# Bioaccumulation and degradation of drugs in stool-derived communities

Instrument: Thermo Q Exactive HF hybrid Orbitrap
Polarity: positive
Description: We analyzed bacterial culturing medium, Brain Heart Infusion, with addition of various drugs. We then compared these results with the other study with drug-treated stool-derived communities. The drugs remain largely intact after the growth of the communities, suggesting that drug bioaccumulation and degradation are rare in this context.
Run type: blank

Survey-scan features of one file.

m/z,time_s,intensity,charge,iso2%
173.1173,75,4.0e4,-,-
252.0504,75,3.1e4,-,-
208.1697,76,5.5e4,-,-
138.0663,76,4.0e4,-,-
147.9838,76,3.0e4,-,-
228.2323,76,9.7e4,-,-
424.3635,76,5.3e4,-,-
148.0870,76,5.3e4,-,-
131.9300,76,4.7e4,-,-
255.2320,76,4.2e4,-,-
158.0812,76,3.9e4,-,-
124.0615,77,5.3e4,-,-
198.1961,77,4.9e4,-,-
266.1600,77,4.3e4,-,-
164.1071,77,4.2e4,-,-
105.0701,77,3.6e4,-,-
214.1055,77,6.5e4,-,-
163.0976,77,5.1e4,-,-
218.2116,77,5.1e4,-,-
225.1485,77,4.4e4,-,-
182.1540,78,3.3e5,1,-
188.1071,78,7.4e4,-,-
161.0670,78,6.8e4,-,-
183.0489,78,6.4e4,-,-
204.1234,78,4.7e4,-,-
116.0821,78,4.6e4,-,-
334.1991,78,4.2e4,-,-
256.1544,78,3.5e4,-,-
140.0343,78,8.5e4,-,-
90.9770,78,7.4e4,-,-
125.0962,78,7.1e4,-,-
239.1641,78,4.5e4,-,-
224.0118,78,3.9e4,-,-
360.1808,78,5.9e4,-,-
214.1801,78,4.1e4,-,-
246.1702,78,4.0e4,-,-
101.1157,79,4.9e4,-,-
108.0739,79,4.7e4,-,-
153.0772,79,3.8e4,-,-
208.1329,79,3.8e4,-,-
214.1010,79,1.4e5,-,-
77.0395,79,1.1e5,-,-
536.1655,79,8.9e4,-,-
200.1920,79,8.1e4,-,-
214.0297,79,7.1e4,-,-
210.1489,79,5.0e4,-,-
102.1236,79,5.0e4,-,-
229.1437,79,4.6e4,-,-
368.2644,79,4.6e4,-,-
241.1798,79,4.6e4,-,-
332.0058,79,4.3e4,-,-
351.2356,80,1.0e5,-,-
149.1173,80,6.3e4,-,-
332.9993,80,5.6e4,-,-
243.1340,80,4.9e4,-,-
186.1125,80,4.1e4,-,-
197.1674,80,7.9e4,-,-
176.1434,80,4.4e4,-,-
118.0689,80,3.9e4,-,-
148.1121,80,3.9e4,-,-
109.0651,80,3.8e4,-,-
190.0499,80,3.6e4,-,-
241.1435,80,3.6e4,-,-
139.0156,80,3.5e4,-,-
325.2011,80,3.4e4,-,-
129.1024,80,3.1e4,-,-
214.0801,80,1.4e5,-,-
261.1099,80,6.1e4,-,-
292.2847,80,5.1e4,-,-
178.1227,80,4.4e4,-,-
127.0868,80,4.2e4,-,-
123.1170,80,3.7e4,-,-
102.1322,81,6.1e4,-,-
196.1554,81,5.7e4,-,-
82.0656,81,2.9e4,-,-
196.1802,81,1.1e5,-,-
124.0923,81,7.9e4,-,-
279.1802,81,6.3e4,-,-
90.9770,81,5.3e4,-,-
256.1756,81,5.2e4,-,-
98.5124,81,4.0e4,-,-
759.2222,81,3.9e4,-,-
219.1575,82,8.0e4,-,-
194.0813,82,6.7e4,-,-
196.1842,82,6.2e4,-,-
284.2949,82,4.2e4,-,-
173.1173,82,3.2e4,-,-
172.1696,82,4.6e4,-,-
230.0848,82,4.4e4,-,-
231.1592,82,3.9e4,-,-
144.0656,82,3.7e4,-,-
139.0503,83,2.5e5,-,-
282.2065,83,1.4e5,-,-
153.1275,83,1.4e5,-,-
124.0941,83,8.3e4,-,-
177.0546,83,5.7e4,-,-
198.1961,83,5.6e4,-,-
93.0702,83,4.5e4,-,-
341.9239,83,4.4e4,-,-
187.0966,83,4.3e4,-,-
222.1489,83,4.0e4,-,-
408.3686,83,3.6e4,-,-
665.4599,83,3.4e4,-,-
225.1851,84,4.5e4,-,-
124.1127,84,7.2e4,-,-
196.2213,84,6.2e4,-,-
145.1224,84,5.6e4,-,-
163.1715,84,3.2e4,-,-
144.1384,84,1.4e5,-,-
175.0826,84,1.3e5,-,-
336.3110,84,1.0e5,-,-
199.1329,84,6.4e4,-,-
102.1241,84,5.9e4,-,-
539.5423,84,5.0e4,-,-
186.1125,84,4.7e4,-,-
356.2795,84,4.4e4,-,-
241.1434,84,3.7e4,-,-
266.2327,84,3.6e4,-,-
214.0801,85,1.3e5,-,-
264.1960,85,6.2e4,-,-
145.0721,85,8.7e4,-,-
356.3161,85,5.9e4,-,-
526.4318,85,4.9e4,-,-
255.1592,85,4.3e4,-,-
101.1158,85,4.2e4,-,-
364.1426,85,4.2e4,-,-
77.0395,86,1.2e5,-,-
197.0645,86,9.8e4,-,-
179.1431,86,9.6e4,-,-
199.0802,86,8.5e4,-,-
156.1021,86,6.5e4,-,-
482.4054,86,6.4e4,-,-
302.3053,86,5.6e4,-,-
266.1963,86,5.5e4,-,-
328.2847,86,5.5e4,-,-
214.0705,86,5.5e4,-,-
150.0914,86,5.0e4,-,-
368.2644,86,4.6e4,-,-
230.0846,86,4.5e4,-,-
210.1852,86,4.1e4,-,-
288.1959,86,4.7e5,1,-
123.0918,86,3.6e5,-,-
139.0502,86,2.2e5,-,-
681.4840,86,2.1e5,-,-
220.1697,86,1.0e5,-,-
406.3293,86,9.5e4,-,-
340.2120,86,8.0e4,-,-
138.1027,86,6.9e4,-,-
172.0969,86,6.2e4,-,-
208.1698,86,6.0e4,-,-
223.0966,86,4.7e4,-,-
275.2583,86,4.3e4,-,-
269.1744,86,3.8e4,-,-
215.1642,86,3.1e4,-,-
269.2477,86,3.0e4,-,-
438.3790,86,8.3e4,-,-
380.3372,86,7.0e4,-,-
213.1599,86,6.7e4,-,-
310.3106,86,5.7e4,-,-
334.1991,86,5.6e4,-,-
137.0251,86,4.6e4,-,-
492.3240,86,4.3e4,-,-
90.0855,86,4.2e4,-,-
235.1326,86,3.6e4,-,-
60.0579,87,1.0e5,-,-
325.2011,87,5.1e4,-,-
386.2488,87,4.6e4,-,-
392.2878,87,4.4e4,-,-
62.0372,87,4.3e4,-,-
272.1857,87,4.2e4,-,-
225.1484,87,4.0e4,-,-
197.1174,87,5.0e4,-,-
295.2111,87,4.9e4,-,-
759.2224,87,4.2e4,-,-
304.2484,87,3.6e4,-,-
129.0660,88,1.7e5,-,-
153.0740,88,1.1e5,-,-
177.0547,88,6.3e4,-,-
433.2415,88,6.0e4,-,-
297.2423,88,3.4e4,-,-
77.0395,88,1.1e5,-,-
214.1087,88,6.4e4,-,-
197.1673,88,5.4e4,-,-
130.0500,88,3.9e4,-,-
159.1574,89,7.8e4,-,-
237.1849,89,4.9e4,-,-
452.3946,89,3.5e4,-,-
154.0865,89,3.3e4,-,-
193.1085,89,1.6e5,-,-
196.1802,89,9.5e4,-,-
207.0878,89,7.5e4,-,-
200.1646,89,6.8e4,-,-
343.1542,89,6.8e4,-,-
277.1913,89,6.5e4,-,-
246.1702,89,4.8e4,-,-
194.1468,89,2.9e4,-,-
228.1959,89,4.1e5,-,-
139.0503,89,2.3e5,-,-
185.1176,89,6.1e4,-,-
116.0167,89,5.7e4,-,-
